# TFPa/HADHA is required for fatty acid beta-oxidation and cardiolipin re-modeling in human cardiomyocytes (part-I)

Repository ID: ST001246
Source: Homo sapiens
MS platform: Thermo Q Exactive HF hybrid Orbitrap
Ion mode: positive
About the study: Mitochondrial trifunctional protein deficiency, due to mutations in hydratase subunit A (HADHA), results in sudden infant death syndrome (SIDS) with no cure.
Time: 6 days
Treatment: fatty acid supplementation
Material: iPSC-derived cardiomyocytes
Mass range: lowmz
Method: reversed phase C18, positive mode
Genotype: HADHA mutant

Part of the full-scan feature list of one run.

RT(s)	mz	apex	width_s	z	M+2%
35	342.2635	2.1e5	2	-	-
35	279.0932	1.6e5	2	-	-
35	294.2424	5.5e5	4	1	-
35	351.3003	3.7e5	2	-	-
36	386.2893	7.9e5	2	-	-
36	156.1130	7.4e5	13	-	-
36	336.2504	3.9e5	2	-	-
36	357.3107	3.7e5	4	-	-
36	236.1674	3.4e5	11	-	-
36	159.0302	3.2e5	3	-	-
36	220.9342	2.6e5	10	-	-
36	314.2686	2.6e5	2	-	-
37	460.2687	3.5e5	1	-	-
37	435.3313	8.0e5	3	-	-
37	407.3010	4.6e5	4	-	-
38	773.4928	1.6e6	2	-	-
38	399.8946	1.6e6	3	-	-
38	420.2969	1.1e6	2	-	-
38	505.4098	1.1e6	3	-	-
38	444.2956	5.8e5	3	-	-
38	225.1959	1.3e6	2	-	-
38	839.6213	5.3e5	3	-	-
39	368.2792	5.5e5	2	-	-
39	300.1443	5.5e5	108	-	-
40	156.1130	7.4e5	9	-	-
40	125.9862	3.2e5	14	-	-
40	274.2738	3.0e5	1	-	-
40	167.0126	2.5e5	11	-	-
40	318.3000	2.5e5	2	-	-
40	415.2110	2.0e6	2	1	-
40	437.1928	2.8e5	2	-	-
40	239.1064	2.5e5	2	-	-
41	388.3054	1.8e6	2	1	-
41	220.9342	2.6e5	35	-	-
41	310.2371	2.0e5	2	-	-
41	390.2747	5.2e5	1	-	-
42	200.2371	3.5e5	1	-	-
42	319.2442	2.6e5	1	-	-
42	363.2615	1.3e6	2	1	-
42	442.3999	6.5e5	2	-	-
42	385.3170	5.5e5	2	1	-
42	166.0974	5.0e5	108	-	-
42	339.2276	3.4e5	3	1	-
42	213.1850	2.6e5	4	-	-
42	253.0824	1.6e5	2	-	-
43	338.2664	1.1e6	2	1	-
43	288.2894	5.3e5	3	-	-
43	384.2852	3.0e5	3	1	-
43	363.3003	2.4e5	2	-	-
43	198.1765	2.2e5	4	-	-
43	244.2633	1.8e5	3	-	-
43	316.2844	1.3e6	2	1	-
43	361.3422	1.1e6	2	1	-
43	298.2738	5.7e5	3	1	-
44	241.1730	1.7e6	2	1	-
44	227.2003	3.7e5	1	-	-
44	359.3263	1.8e5	4	-	-
44	138.0912	1.7e5	20	-	-
44	313.3210	8.2e5	1	-	-
44	340.2953	8.1e5	2	-	-
44	261.2210	6.8e5	2	-	-
44	230.2475	4.7e5	2	-	-
44	383.3627	3.9e5	2	-	-
44	296.2582	3.4e5	2	-	-
44	280.2633	3.3e5	2	-	-
44	314.2687	3.2e5	2	-	-
44	270.2424	3.0e5	2	-	-
44	272.2582	2.9e5	2	-	-
44	305.2586	1.9e5	2	-	-
44	377.3160	1.9e5	2	-	-
44	292.2260	1.7e5	1	-	-
44	355.3064	1.6e5	3	-	-
45	479.3587	1.6e6	2	-	-
45	294.2425	9.6e5	2	1	-
45	437.3118	9.0e5	2	1	-
45	493.3744	6.9e5	2	-	-
45	339.3002	2.7e5	2	-	-
45	350.2538	3.3e5	6	-	-
48	331.2166	6.0e5	5	1	-
48	318.2400	9.4e5	4	1	-
48	156.1130	6.8e5	2	-	-
48	493.3743	3.3e5	3	1	-
48	340.2950	2.0e5	3	-	-
49	341.3159	1.2e6	4	1	-
49	279.2509	4.4e5	4	1	-
49	146.9802	1.9e5	62	-	-
49	198.1765	2.7e5	32	-	-
50	259.1472	4.5e5	52	-	-
50	233.1114	3.2e5	4	1	-
50	274.0353	1.7e5	3	-	-
51	315.2315	1.9e5	3	1	-
51	396.3105	5.6e5	3	1	-
51	227.2003	1.7e5	4	-	-
52	440.3367	4.7e5	3	1	-
52	129.1021	4.3e5	16	-	-
53	196.1611	1.8e5	4	-	-
54	339.3002	2.7e5	9	1	-
54	294.2425	6.9e5	9	1	-
54	131.1627	4.5e5	2	-	-
54	144.9821	3.6e5	87	-	-
